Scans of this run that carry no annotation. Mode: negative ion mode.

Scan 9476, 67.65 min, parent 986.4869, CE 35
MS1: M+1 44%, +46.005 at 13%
"M/Z","Abund"
"288.2535","2"
"306.2014","100"
"899.5250","4"
"924.5548","17"
"968.2814","29"

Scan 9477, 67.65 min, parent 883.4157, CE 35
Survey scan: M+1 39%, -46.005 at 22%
"M/Z","Abund"
"499.1856","86"
"563.5764","58"
"579.2565","81"
"586.9642","88"
"647.4288","48"
"719.5134","52"
"737.4992","70"
"793.1651","55"
"796.3946","100"
"800.6470","55"
"835.5798","50"
"838.6121","73"
"839.4324","78"
"865.6866","75"

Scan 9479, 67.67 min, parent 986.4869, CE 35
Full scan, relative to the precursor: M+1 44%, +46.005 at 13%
"M/Z","Abund"
"288.0008","3"
"306.0949","100"
"307.1816","25"
"656.2683","4"
"761.4871","2"
"900.5485","3"
"925.3489","23"
"969.3547","21"

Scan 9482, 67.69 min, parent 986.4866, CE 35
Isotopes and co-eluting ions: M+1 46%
"M/Z","Abund"
"288.0492","3"
"306.1023","100"
"906.3059","3"
"924.4987","16"
"968.3409","24"

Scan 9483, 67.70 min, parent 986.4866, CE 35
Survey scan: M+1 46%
"M/Z","Abund"
"306.0636","100"
"307.0642","38"
"924.9518","6"
"925.6483","17"
"951.1783","2"
"956.3981","3"
"968.7626","9"
"969.4359","27"

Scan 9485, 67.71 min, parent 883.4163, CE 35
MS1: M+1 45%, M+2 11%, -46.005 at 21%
"M/Z","Abund"
"353.2679","51"
"571.1110","49"
"596.7774","67"
"616.3889","52"
"648.1135","77"
"664.4170","69"
"689.8176","52"
"738.3882","70"
"789.4398","54"
"797.3805","93"
"836.7108","100"
"840.4392","56"
"854.2067","61"
"866.1910","49"

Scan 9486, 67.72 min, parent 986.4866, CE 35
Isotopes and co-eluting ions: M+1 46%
"M/Z","Abund"
"289.1329","14"
"305.9959","89"
"307.1009","40"
"308.1047","80"
"449.2284","6"
"723.0934","6"
"896.3480","17"
"900.3994","6"
"926.5503","50"
"936.3717","10"
"954.1282","5"
"961.4683","6"
"968.5613","6"
"970.3800","100"

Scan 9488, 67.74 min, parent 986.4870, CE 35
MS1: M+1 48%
"M/Z","Abund"
"288.0799","3"
"306.0201","100"
"307.1435","31"
"925.3773","21"
"969.3782","29"

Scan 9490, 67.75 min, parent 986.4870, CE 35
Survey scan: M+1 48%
"M/Z","Abund"
"306.0580","100"
"307.0161","43"
"308.1320","52"
"675.1095","8"
"793.5034","2"
"828.7775","7"
"890.5134","3"
"900.5809","4"
"903.5337","6"
"926.5387","41"
"934.8298","5"
"952.1871","4"
"970.2452","53"
"970.9431","3"

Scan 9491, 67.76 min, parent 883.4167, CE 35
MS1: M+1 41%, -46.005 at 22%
"M/Z","Abund"
"530.1967","40"
"679.0145","70"
"683.1132","31"
"707.6916","33"
"721.7006","26"
"736.7678","30"
"757.2534","33"
"780.0065","97"
"780.7038","29"
"785.4838","61"
"797.3130","100"
"797.9898","32"
"822.3222","28"
"865.7431","53"

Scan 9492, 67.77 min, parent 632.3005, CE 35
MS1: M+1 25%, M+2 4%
"M/Z","Abund"
"210.0030","8"
"254.0003","26"
"255.2699","6"
"272.0496","100"
"273.1825","57"
"305.9669","5"
"359.2635","14"
"360.3253","27"
"549.1721","5"
"571.2693","5"
"586.8566","4"
"589.3365","7"
"605.3474","6"
"615.3704","8"

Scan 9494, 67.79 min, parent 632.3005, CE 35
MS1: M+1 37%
"M/Z","Abund"
"179.0282","2"
"210.0144","5"
"254.0873","26"
"272.1741","100"
"359.2004","27"
"503.1332","2"
"614.3192","2"

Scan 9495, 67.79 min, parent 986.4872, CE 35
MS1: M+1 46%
"M/Z","Abund"
"288.1113","10"
"289.0726","10"
"289.9726","11"
"306.1821","100"
"307.1726","49"
"308.1286","57"
"658.5011","5"
"686.2979","3"
"834.4508","4"
"881.0614","10"
"900.1370","4"
"926.5709","17"
"970.2356","50"
"970.9014","7"

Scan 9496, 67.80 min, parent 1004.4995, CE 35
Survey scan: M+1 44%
"M/Z","Abund"
"485.4775","24"
"536.4713","33"
"654.4554","27"
"674.0195","37"
"721.5000","87"
"827.3851","18"
"828.3888","27"
"862.7397","62"
"868.4994","100"
"944.0023","100"
"957.3069","68"
"960.2280","78"
"986.3529","89"
"987.4370","30"

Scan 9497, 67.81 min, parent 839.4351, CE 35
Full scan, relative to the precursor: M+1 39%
"M/Z","Abund"
"249.1974","11"
"253.1103","20"
"266.1922","14"
"284.1995","84"
"309.2692","7"
"371.2777","6"
"502.3085","100"
"520.3226","43"
"589.3190","7"
"607.3536","15"
"731.0169","7"
"752.3483","40"
"795.0937","6"
"821.2430","5"

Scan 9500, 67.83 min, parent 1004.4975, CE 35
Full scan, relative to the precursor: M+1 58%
"M/Z","Abund"
"516.3732","71"
"561.5618","45"
"590.0831","28"
"696.3360","58"
"842.1899","21"
"874.1361","40"
"875.6572","100"
"906.4697","52"
"958.3364","21"
"986.1124","61"

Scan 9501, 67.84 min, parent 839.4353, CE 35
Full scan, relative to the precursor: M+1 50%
"M/Z","Abund"
"249.1218","6"
"253.1531","13"
"266.1499","21"
"284.2205","84"
"309.1502","7"
"484.3052","4"
"502.2991","100"
"516.1893","3"
"520.3229","40"
"561.1366","3"
"607.3582","22"
"731.0329","5"
"734.7939","3"
"752.2120","26"

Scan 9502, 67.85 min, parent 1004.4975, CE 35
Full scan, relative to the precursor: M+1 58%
"M/Z","Abund"
"544.2623","15"
"744.1004","22"
"789.5063","10"
"812.3240","9"
"874.3210","11"
"884.4805","11"
"906.0128","18"
"931.6125","12"
"939.4606","13"
"943.7017","39"
"961.4921","28"
"973.4287","26"
"985.9958","100"
"987.4532","21"

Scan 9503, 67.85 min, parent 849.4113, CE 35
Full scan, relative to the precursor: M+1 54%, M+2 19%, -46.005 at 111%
"M/Z","Abund"
"278.2731","23"
"311.2289","40"
"401.4368","27"
"576.4608","28"
"634.3317","21"
"653.4827","49"
"672.7973","90"
"747.6533","23"
"750.6439","31"
"767.1929","22"
"785.2520","100"
"785.8705","47"
"803.2138","48"
"804.8575","38"

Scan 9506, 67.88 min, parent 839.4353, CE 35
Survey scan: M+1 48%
"M/Z","Abund"
"249.2579","11"
"253.1253","10"
"266.1809","14"
"284.1531","87"
"410.1241","5"
"428.2657","4"
"502.3266","100"
"516.3416","4"
"520.2578","38"
"589.3023","5"
"607.3270","21"
"731.0318","5"
"752.2636","37"
"821.5369","4"

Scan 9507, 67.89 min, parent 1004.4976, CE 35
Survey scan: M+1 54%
"M/Z","Abund"
"305.9498","42"
"503.5370","15"
"568.4399","22"
"676.4407","100"
"710.6099","14"
"792.1528","31"
"924.9625","74"
"938.4899","20"
"942.1427","30"
"944.3579","11"
"954.1846","42"
"960.0073","42"
"988.2388","9"

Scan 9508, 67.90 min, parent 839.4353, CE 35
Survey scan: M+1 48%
"M/Z","Abund"
"249.1043","15"
"253.1060","24"
"254.1297","10"
"266.2916","13"
"284.1504","75"
"285.2212","35"
"309.3839","11"
"502.1661","100"
"503.3001","93"
"520.2779","23"
"521.2277","29"
"607.4958","13"
"608.2650","36"
"753.2721","52"

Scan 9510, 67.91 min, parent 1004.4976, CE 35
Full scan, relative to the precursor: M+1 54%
"M/Z","Abund"
"327.0946","15"
"486.3071","9"
"544.2495","15"
"649.4137","9"
"663.2874","12"
"675.6099","8"
"779.4432","11"
"825.3372","12"
"860.9010","20"
"916.8630","27"
"922.9498","19"
"939.4174","17"
"961.3860","26"
"985.9443","100"

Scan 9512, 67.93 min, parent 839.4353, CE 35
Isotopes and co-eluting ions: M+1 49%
"M/Z","Abund"
"249.1278","13"
"253.2206","38"
"266.2451","15"
"284.2568","87"
"285.3015","22"
"502.2334","100"
"503.2559","57"
"520.4620","44"
"521.2415","37"
"607.2458","12"
"608.2358","27"
"678.6804","18"
"753.2715","66"
"804.1548","13"

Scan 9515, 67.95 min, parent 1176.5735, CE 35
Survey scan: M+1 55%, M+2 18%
"M/Z","Abund"
"591.4208","9"
"891.1813","17"
"916.0488","21"
"986.8907","19"
"1042.5244","8"
"1047.5231","11"
"1058.3003","35"
"1060.4705","59"
"1089.6106","13"
"1114.2096","38"
"1114.8898","29"
"1154.7178","9"
"1158.1388","100"
"1158.8269","23"

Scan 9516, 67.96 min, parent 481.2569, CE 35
"M/Z","Abund"
"152.9437","17"
"226.9102","4"
"245.0511","100"
"253.3012","20"
"281.0511","3"
"331.1015","4"
"437.2104","5"
"463.2287","6"

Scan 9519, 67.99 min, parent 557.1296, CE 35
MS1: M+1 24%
"M/Z","Abund"
"471.2171","5"
"513.1525","100"
"539.1721","2"

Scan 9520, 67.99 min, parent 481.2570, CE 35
"M/Z","Abund"
"152.9724","16"
"168.9143","3"
"226.9615","3"
"244.9951","100"
"253.2778","15"
"281.0185","5"
"331.1406","5"
"421.3324","3"
"435.3376","4"
"463.2563","3"

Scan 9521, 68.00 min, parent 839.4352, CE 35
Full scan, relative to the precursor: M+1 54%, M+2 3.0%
"M/Z","Abund"
"250.2909","13"
"253.1679","25"
"266.0568","47"
"284.0727","88"
"285.3517","40"
"502.3156","63"
"503.3155","100"
"517.2833","18"
"520.3851","31"
"521.2582","16"
"712.3896","13"
"753.3870","88"
"794.1021","19"
"804.5189","15"

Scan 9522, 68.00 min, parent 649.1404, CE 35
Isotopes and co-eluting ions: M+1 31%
"M/Z","Abund"
"282.2415","4"
"285.2386","2"
"459.0148","3"
"468.2047","6"
"483.4627","3"
"507.5367","3"
"519.3961","3"
"585.6112","3"
"587.5551","3"
"590.7134","4"
"603.8277","8"
"604.4987","9"
"606.1943","100"
"631.9523","7"

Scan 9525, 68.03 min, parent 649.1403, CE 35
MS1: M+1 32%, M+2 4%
"M/Z","Abund"
"341.2254","3"
"347.1418","2"
"467.0941","2"
"562.2756","2"
"565.3240","2"
"569.7717","3"
"590.3404","2"
"592.2073","3"
"604.2285","8"
"606.0461","100"
"606.7181","2"
"614.2281","5"
"631.4528","10"
"632.3582","9"

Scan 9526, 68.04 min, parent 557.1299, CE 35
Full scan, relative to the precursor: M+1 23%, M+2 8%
"M/Z","Abund"
"349.1305","2"
"471.2585","4"
"513.2050","100"
"535.7939","3"

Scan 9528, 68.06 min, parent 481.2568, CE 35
"M/Z","Abund"
"153.0946","15"
"168.9851","3"
"226.8917","4"
"245.0652","100"
"253.3134","16"
"280.9052","5"
"331.0029","4"
"435.4637","3"
"445.2891","2"
"463.2704","7"

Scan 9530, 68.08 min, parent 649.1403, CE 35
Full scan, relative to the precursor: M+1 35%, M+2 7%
"M/Z","Abund"
"478.1171","3"
"512.3588","2"
"587.4832","4"
"588.2031","3"
"590.2276","2"
"604.3368","27"
"606.2204","100"
"607.4453","2"
"613.9995","3"
"626.9445","4"
"631.3804","2"
"632.4202","6"

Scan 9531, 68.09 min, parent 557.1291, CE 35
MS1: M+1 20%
"M/Z","Abund"
"349.2260","2"
"471.1760","4"
"510.8713","4"
"513.1641","100"

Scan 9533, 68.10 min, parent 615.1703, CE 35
"M/Z","Abund"
"307.1446","20"
"349.0906","12"
"425.0129","8"
"427.1819","39"
"451.2582","19"
"469.2444","87"
"471.1862","100"
"509.2161","9"
"513.2119","23"
"553.2526","17"
"555.4097","8"
"570.8431","12"
"579.3849","8"
"597.1658","29"

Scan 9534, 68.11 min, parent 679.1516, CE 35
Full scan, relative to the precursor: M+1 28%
"M/Z","Abund"
"415.0818","2"
"570.8647","3"
"595.4692","2"
"632.8964","9"
"635.2701","100"
"661.3492","3"

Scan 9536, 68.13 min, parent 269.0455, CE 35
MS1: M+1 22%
"M/Z","Abund"
"149.0336","25"
"150.9142","16"
"159.1369","4"
"181.0903","10"
"182.0035","3"
"182.9876","15"
"197.2055","7"
"201.0916","18"
"223.1023","5"
"225.1289","100"
"225.9970","5"
"227.1216","17"
"241.1208","3"
"251.2669","8"

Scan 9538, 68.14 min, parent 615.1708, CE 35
"M/Z","Abund"
"307.1815","19"
"325.1471","12"
"349.3823","10"
"389.1818","9"
"427.2212","68"
"451.0851","41"
"469.1922","100"
"471.1346","74"
"512.8224","20"
"553.4507","22"
"570.8819","15"
"583.5574","7"
"597.0092","28"
"597.6506","10"

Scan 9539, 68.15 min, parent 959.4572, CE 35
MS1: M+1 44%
"M/Z","Abund"
"326.3256","8"
"342.2759","10"
"360.1877","36"
"562.4683","7"
"578.3389","14"
"596.1926","29"
"720.5717","16"
"727.2885","21"
"828.3435","26"
"835.3974","8"
"872.3907","100"
"898.4672","10"
"915.3284","24"
"941.3289","9"

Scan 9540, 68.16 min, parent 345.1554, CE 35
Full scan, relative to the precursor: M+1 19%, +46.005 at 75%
"M/Z","Abund"
"113.0446","4"
"143.1172","5"
"160.9893","50"
"183.0863","100"
"257.1639","6"
"267.1829","4"
"271.2974","7"
"281.0899","11"
"283.2370","9"
"299.1956","12"
"301.1140","44"
"309.3370","12"
"326.1882","4"
"327.2894","46"

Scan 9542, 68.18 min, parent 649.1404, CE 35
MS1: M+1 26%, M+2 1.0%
"M/Z","Abund"
"603.2639","3"
"605.1475","100"

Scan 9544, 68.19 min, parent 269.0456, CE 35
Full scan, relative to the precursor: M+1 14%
"M/Z","Abund"
"148.9572","23"
"151.0451","14"
"158.9824","5"
"181.0359","13"
"183.0878","15"
"197.0716","9"
"201.0833","22"
"223.0195","9"
"224.0994","8"
"225.1119","100"
"226.2234","14"
"227.0468","14"
"241.2235","4"
"251.1578","11"

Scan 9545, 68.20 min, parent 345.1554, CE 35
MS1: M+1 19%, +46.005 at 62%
"M/Z","Abund"
"113.0176","5"
"129.0303","3"
"142.9695","6"
"160.9954","53"
"165.0875","3"
"183.1422","100"
"281.1897","6"
"283.2948","6"
"285.2924","3"
"298.9363","4"
"301.1654","33"
"317.0809","6"
"326.3808","3"
"327.4077","47"

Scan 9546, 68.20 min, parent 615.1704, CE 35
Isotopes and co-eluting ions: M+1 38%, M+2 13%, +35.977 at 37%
"M/Z","Abund"
"307.0255","41"
"325.0636","9"
"349.3116","6"
"425.2957","7"
"427.0994","34"
"451.1633","14"
"469.1248","100"
"471.2004","89"
"509.1702","23"
"513.2940","8"
"547.3258","6"
"552.9679","23"
"571.3450","16"
"597.2738","23"

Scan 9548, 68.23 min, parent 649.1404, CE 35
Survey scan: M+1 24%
"M/Z","Abund"
"588.2079","2"
"605.1265","100"

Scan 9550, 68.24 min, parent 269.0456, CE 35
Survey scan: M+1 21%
"M/Z","Abund"
"149.0714","26"
"151.0392","13"
"169.1529","4"
"181.0523","11"
"182.9545","14"
"197.2370","6"
"201.0700","21"
"223.0592","5"
"224.0846","8"
"225.0834","100"
"226.1713","10"
"227.0294","17"
"241.0435","9"
"251.1653","15"

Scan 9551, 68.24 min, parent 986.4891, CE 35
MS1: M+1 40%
"M/Z","Abund"
"287.9149","17"
"291.6930","8"
"306.1365","100"
"357.1995","12"
"580.3695","4"
"726.1767","7"
"729.6544","11"
"804.2615","5"
"811.3419","5"
"836.0991","4"
"954.4478","5"
"967.5063","6"
"968.4539","14"
"969.5585","16"

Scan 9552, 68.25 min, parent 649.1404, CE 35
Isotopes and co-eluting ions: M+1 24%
"M/Z","Abund"
"471.5369","74"
"486.9877","5"
"519.6186","4"
"547.5381","4"
"553.3715","6"
"591.1090","8"
"599.4733","5"
"605.2639","24"
"606.6456","21"
"607.2586","100"
"609.1614","5"
"623.3892","8"
"632.4384","4"
"633.3392","8"

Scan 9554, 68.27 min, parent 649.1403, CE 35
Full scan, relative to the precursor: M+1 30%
"M/Z","Abund"
"605.1882","100"

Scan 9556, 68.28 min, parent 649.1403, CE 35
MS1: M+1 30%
"M/Z","Abund"
"315.1749","8"
"471.5259","33"
"475.1462","6"
"489.3995","4"
"519.1396","4"
"579.3585","4"
"588.4399","6"
"604.3472","9"
"605.1295","10"
"605.9874","5"
"607.2492","100"
"632.3914","3"
"633.1497","8"
"636.2053","3"

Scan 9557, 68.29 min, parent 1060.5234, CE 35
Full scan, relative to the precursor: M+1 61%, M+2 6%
"M/Z","Abund"
"306.2050","63"
"374.2762","11"
"729.7445","8"
"751.8152","7"
"758.9612","6"
"931.3740","16"
"941.0605","6"
"980.3478","21"
"998.4338","100"
"1013.6741","52"
"1014.7883","16"
"1024.4028","50"
"1042.4199","78"
"1045.1885","5"

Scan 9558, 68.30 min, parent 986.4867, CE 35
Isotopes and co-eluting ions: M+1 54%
"M/Z","Abund"
"306.2458","100"
"563.9329","5"
"600.9698","20"
"807.3971","10"
"812.4829","6"
"883.9469","6"
"898.3740","15"
"902.2310","5"
"912.2136","5"
"923.1824","5"
"924.4650","27"
"942.3519","19"
"966.2203","4"
"968.2373","60"

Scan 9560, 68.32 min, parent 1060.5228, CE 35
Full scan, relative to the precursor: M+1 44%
"M/Z","Abund"
"306.1990","56"
"374.1235","7"
"667.0596","10"
"692.5115","4"
"787.4854","11"
"931.5394","24"
"980.1179","10"
"980.7395","11"
"998.5272","45"
"1006.3855","6"
"1013.8657","29"
"1014.7081","8"
"1024.5398","25"
"1042.3546","100"

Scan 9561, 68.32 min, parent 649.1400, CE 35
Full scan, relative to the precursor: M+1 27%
"M/Z","Abund"
"336.0178","6"
"471.4764","70"
"473.1951","6"
"507.1531","6"
"528.9515","5"
"562.7894","5"
"587.0793","7"
"588.4838","5"
"603.9902","21"
"605.1808","10"
"606.1965","6"
"607.1839","100"
"609.1904","8"
"633.6848","6"

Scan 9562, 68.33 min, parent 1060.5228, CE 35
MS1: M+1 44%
"M/Z","Abund"
"306.0889","70"
"307.1539","32"
"458.3642","12"
"560.9304","11"
"726.2397","17"
"896.2716","8"
"936.5687","8"
"998.8048","43"
"999.6528","18"
"1007.4231","35"
"1014.8912","40"
"1016.0046","23"
"1029.3882","9"
"1043.1287","100"

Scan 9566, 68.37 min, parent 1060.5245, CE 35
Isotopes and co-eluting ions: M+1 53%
"M/Z","Abund"
"306.1499","91"
"373.9431","13"
"725.3924","8"
"751.3582","11"
"769.6281","12"
"787.3427","13"
"973.2506","7"
"998.4729","52"
"1006.4352","10"
"1013.7980","28"
"1014.7562","5"
"1015.9324","5"
"1024.4370","35"
"1042.3954","100"

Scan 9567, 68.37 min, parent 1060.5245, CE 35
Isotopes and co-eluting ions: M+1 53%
"M/Z","Abund"
"305.9842","100"
"356.0069","22"
"374.1975","20"
"650.0532","13"
"932.4014","19"
"981.3506","32"
"986.6095","24"
"999.3486","65"
"1007.2900","13"
"1014.9252","58"
"1017.3153","10"
"1025.5476","49"
"1042.9686","58"
"1043.6066","35"

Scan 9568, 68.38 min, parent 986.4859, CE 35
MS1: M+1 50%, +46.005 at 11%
"M/Z","Abund"
"306.0904","100"
"588.1654","9"
"736.3484","14"
"749.2177","7"
"891.6223","8"
"908.8339","7"
"912.3124","18"
"924.8425","11"
"940.1255","9"
"942.4066","7"
"952.6511","10"
"963.8652","16"
"966.1965","12"
"968.3157","38"

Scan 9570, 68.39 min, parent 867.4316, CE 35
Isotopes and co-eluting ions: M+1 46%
"M/Z","Abund"
"268.0822","12"
"504.3210","30"
"635.2397","7"
"705.3338","2"
"736.4512","14"
"762.3616","3"
"780.4062","100"
"806.5999","9"
"823.2820","11"
"849.3559","10"
"850.2881","2"

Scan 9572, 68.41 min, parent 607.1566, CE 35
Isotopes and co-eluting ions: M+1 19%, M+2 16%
"M/Z","Abund"
"269.0818","63"
"270.0526","55"
"271.1208","44"
"311.0678","2"
"313.1957","4"
"445.2831","5"
"473.1786","7"
"474.1851","13"
"475.1753","31"
"545.3583","3"
"546.3190","7"
"547.2376","34"
"563.3317","4"
"565.0897","100"

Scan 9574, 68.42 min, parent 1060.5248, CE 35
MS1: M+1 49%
"M/Z","Abund"
"306.1890","100"
"684.3778","15"
"726.5873","16"
"855.0872","10"
"885.5078","14"
"899.3479","10"
"981.6868","25"
"999.5522","58"
"1003.8940","10"
"1014.9773","37"
"1017.0913","27"
"1025.4556","47"
"1039.4995","17"
"1043.3433","96"

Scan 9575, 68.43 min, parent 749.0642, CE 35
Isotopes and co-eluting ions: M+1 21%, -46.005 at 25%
"M/Z","Abund"
"453.9238","10"
"587.2532","9"
"590.4211","4"
"601.0753","4"
"606.2185","8"
"607.1918","7"
"616.5930","5"
"627.0610","4"
"628.1395","5"
"647.7040","4"
"662.9138","15"
"666.5342","8"
"702.9903","100"
"703.7139","11"

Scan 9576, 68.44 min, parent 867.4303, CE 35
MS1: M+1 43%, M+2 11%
"M/Z","Abund"
"268.2469","10"
"293.1531","2"
"312.2254","3"
"486.1701","5"
"504.2348","32"
"617.4551","3"
"635.0302","6"
"736.3383","18"
"762.4319","3"
"780.4334","100"
"806.3599","5"
"823.3817","12"
"844.9951","2"
"849.3309","10"

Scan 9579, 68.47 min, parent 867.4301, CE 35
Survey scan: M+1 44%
"M/Z","Abund"
"268.2021","11"
"486.2913","6"
"504.3051","37"
"530.4181","3"
"548.3582","6"
"635.4387","10"
"705.3526","7"
"736.3365","24"
"779.6569","6"
"780.3528","100"
"781.1708","3"
"806.5989","13"
"823.3270","13"
"849.3702","14"

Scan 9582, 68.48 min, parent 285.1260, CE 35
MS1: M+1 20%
"M/Z","Abund"
"149.9025","2"
"153.0903","3"
"209.1041","3"
"213.2592","4"
"223.1120","7"
"239.1383","4"
"241.2184","38"
"243.1216","4"
"257.2936","6"
"265.8505","4"
"267.0693","100"
"267.8402","3"
"269.0660","27"
"269.9564","4"

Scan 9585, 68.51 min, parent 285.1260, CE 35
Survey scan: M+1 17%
"M/Z","Abund"
"153.0725","5"
"169.1617","4"
"183.0857","4"
"223.2186","8"
"227.2287","2"
"239.2847","8"
"241.1937","36"
"242.0025","3"
"249.1911","6"
"257.2079","6"
"258.1312","4"
"265.3047","2"
"267.0375","100"
"269.2037","10"

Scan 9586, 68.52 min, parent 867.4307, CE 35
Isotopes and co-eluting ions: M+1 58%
"M/Z","Abund"
"268.2290","11"
"504.2866","12"
"505.1887","8"
"554.0738","7"
"618.2417","5"
"635.3439","4"
"636.2405","9"
"737.3091","10"
"762.4919","6"
"763.5526","10"
"765.7687","4"
"781.2487","100"
"807.6075","6"
"850.4055","7"

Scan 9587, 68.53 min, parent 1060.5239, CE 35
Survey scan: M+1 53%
"M/Z","Abund"
"306.1007","19"
"307.2327","17"
"308.2257","15"
"608.3676","16"
"771.6219","20"
"933.4042","8"
"958.4750","8"
"1001.3066","9"
"1015.9340","25"
"1018.3887","17"
"1026.3339","10"
"1032.2185","7"
"1043.0359","8"
"1044.2312","100"

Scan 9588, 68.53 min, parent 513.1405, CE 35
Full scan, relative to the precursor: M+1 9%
"M/Z","Abund"
"163.0011","38"
"313.1716","3"
"325.1647","5"
"349.1703","100"
"367.3743","3"
"381.1466","3"
"425.1502","3"
"439.3944","4"
"453.3793","5"
"469.0828","33"
"485.0540","4"
"493.2000","5"
"495.1957","23"
"496.4333","4"

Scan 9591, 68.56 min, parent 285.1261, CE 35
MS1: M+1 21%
"M/Z","Abund"
"151.8698","3"
"152.9955","6"
"175.0197","4"
"211.1158","4"
"212.9399","5"
"223.1689","16"
"225.1080","8"
"241.1807","65"
"249.2168","6"
"257.1262","6"
"267.1617","100"
"269.0883","35"
"269.9780","4"
"285.1275","6"

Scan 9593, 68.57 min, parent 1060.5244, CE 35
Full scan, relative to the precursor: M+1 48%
"M/Z","Abund"
"305.8429","28"
"307.1344","52"
"711.5208","8"
"919.0953","7"
"928.3317","8"
"938.5703","15"
"964.3289","9"
"972.3273","27"
"982.5488","10"
"1000.5449","39"
"1016.1780","12"
"1018.6418","9"
"1026.0912","23"
"1044.3589","100"

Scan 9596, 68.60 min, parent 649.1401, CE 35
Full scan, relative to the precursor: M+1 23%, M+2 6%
"M/Z","Abund"
"536.1859","4"
"555.3883","3"
"587.0977","5"
"603.9360","17"
"605.1180","10"
"606.1584","100"
"606.7943","3"
"620.7912","2"
"631.5214","4"

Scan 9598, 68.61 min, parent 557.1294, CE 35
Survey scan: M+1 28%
"M/Z","Abund"
"471.0775","3"
"510.8682","2"
"513.1821","100"

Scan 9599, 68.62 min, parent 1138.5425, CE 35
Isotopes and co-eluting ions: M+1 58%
"M/Z","Abund"
"762.8397","4"
"804.6240","4"
"847.5426","6"
"865.4082","85"
"965.5980","4"
"1008.7665","7"
"1009.4768","50"
"1028.5544","3"
"1045.4167","4"
"1058.4937","4"
"1076.3911","6"
"1094.3418","9"
"1102.5233","5"
"1120.3813","100"

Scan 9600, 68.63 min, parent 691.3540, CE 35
"M/Z","Abund"
"558.8903","28"
"593.1087","59"
"594.9963","57"
"605.2097","46"
"607.1651","31"
"608.0607","34"
"613.2153","45"
"631.3285","29"
"644.7752","86"
"647.4768","100"
"659.2498","30"
"661.6401","65"
"672.8929","73"
"673.5355","85"

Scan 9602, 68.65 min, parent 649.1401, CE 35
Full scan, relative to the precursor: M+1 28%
"M/Z","Abund"
"604.4422","9"
"606.1624","100"
"632.3234","4"

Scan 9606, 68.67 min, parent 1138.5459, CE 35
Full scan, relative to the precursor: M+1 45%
"M/Z","Abund"
"821.2904","5"
"847.4578","5"
"865.5507","100"
"983.6115","2"
"1009.4865","25"
"1045.1279","3"
"1058.5066","6"
"1060.3318","2"
"1076.4646","2"
"1085.3719","4"
"1094.3494","11"
"1120.4005","75"

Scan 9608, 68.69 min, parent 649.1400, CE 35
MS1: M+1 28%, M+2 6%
"M/Z","Abund"
"381.2708","4"
"473.3472","4"
"481.3433","7"
"587.5227","6"
"589.3799","6"
"591.1624","3"
"603.7302","12"
"604.5357","8"
"605.6500","12"
"606.2505","100"
"609.2949","4"
"613.7732","4"
"623.5204","4"
"632.0530","4"

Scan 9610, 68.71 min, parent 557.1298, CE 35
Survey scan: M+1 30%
"M/Z","Abund"
"471.2211","3"
"511.2581","2"
"513.2198","100"
"539.5225","4"

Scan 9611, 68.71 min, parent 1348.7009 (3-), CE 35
"M/Z","Abund"
"763.5635","27"
"774.7402","54"
"1074.4810","100"

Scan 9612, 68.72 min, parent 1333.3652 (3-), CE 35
"M/Z","Abund"
"1284.1216","2"
"1293.9146","19"
"1298.4580","9"
"1299.1992","4"
"1302.5859","5"
"1303.9501","24"
"1308.5767","100"
"1312.5929","18"
"1313.4705","2"
"1318.4576","17"

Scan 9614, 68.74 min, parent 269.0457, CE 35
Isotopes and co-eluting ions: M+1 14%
"M/Z","Abund"
"149.0183","32"
"150.9957","11"
"180.1634","5"
"181.0683","10"
"183.0890","11"
"197.1340","6"
"201.1515","20"
"223.0867","5"
"224.2211","10"
"225.0706","100"
"227.0190","14"
"241.0013","6"
"250.0502","4"
"251.2486","20"

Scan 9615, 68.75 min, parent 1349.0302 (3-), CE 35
"M/Z","Abund"
"447.4101","55"
"706.4159","100"
"1276.4783","43"
"1304.0645","36"
"1325.6609","36"

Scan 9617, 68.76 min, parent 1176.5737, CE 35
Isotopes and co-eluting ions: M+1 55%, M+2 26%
"M/Z","Abund"
"710.2186","23"
"835.1716","32"
"865.8004","10"
"869.3549","21"
"922.3943","9"
"982.6147","8"
"1008.3903","10"
"1047.6837","6"
"1060.3575","5"
"1098.2765","7"
"1114.4463","56"
"1131.9901","10"
"1158.2949","100"

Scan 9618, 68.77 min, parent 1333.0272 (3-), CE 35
"M/Z","Abund"
"1151.3521","2"
"1284.0962","7"
"1294.1013","11"
"1298.4631","21"
"1302.4243","6"
"1303.4988","7"
"1304.1484","22"
"1307.1116","3"
"1308.6401","100"
"1312.7633","19"
"1318.4521","14"

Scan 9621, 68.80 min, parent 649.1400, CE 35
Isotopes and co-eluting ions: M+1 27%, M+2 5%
"M/Z","Abund"
"605.1616","100"

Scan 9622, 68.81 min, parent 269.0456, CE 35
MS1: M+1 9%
"M/Z","Abund"
"149.0667","33"
"151.0222","16"
"158.9341","4"
"181.1641","11"
"183.0927","11"
"197.1121","10"
"201.1643","22"
"223.1254","6"
"224.1191","9"
"225.0782","100"
"226.1355","4"
"227.0579","22"
"241.1234","5"
"251.1370","18"

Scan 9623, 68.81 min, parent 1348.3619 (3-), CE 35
"M/Z","Abund"
"852.7123","67"
"1258.2834","100"
"1330.4086","64"

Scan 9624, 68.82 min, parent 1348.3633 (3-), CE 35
"M/Z","Abund"
"789.1075","30"
"942.8856","6"
"968.7590","9"
"1119.0867","34"
"1267.2856","9"
"1323.1775","100"

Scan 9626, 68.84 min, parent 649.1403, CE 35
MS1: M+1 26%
"M/Z","Abund"
"605.2512","100"

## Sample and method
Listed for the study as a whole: Petroselinum crispum, blank sample
Acquired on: LTQ-FT (Thermo Fisher Scientific)
Run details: treatment: greenhouse grown; organism: Petroselinum crispum; tissue: shoot
Project: LC-MS analysis of parsley
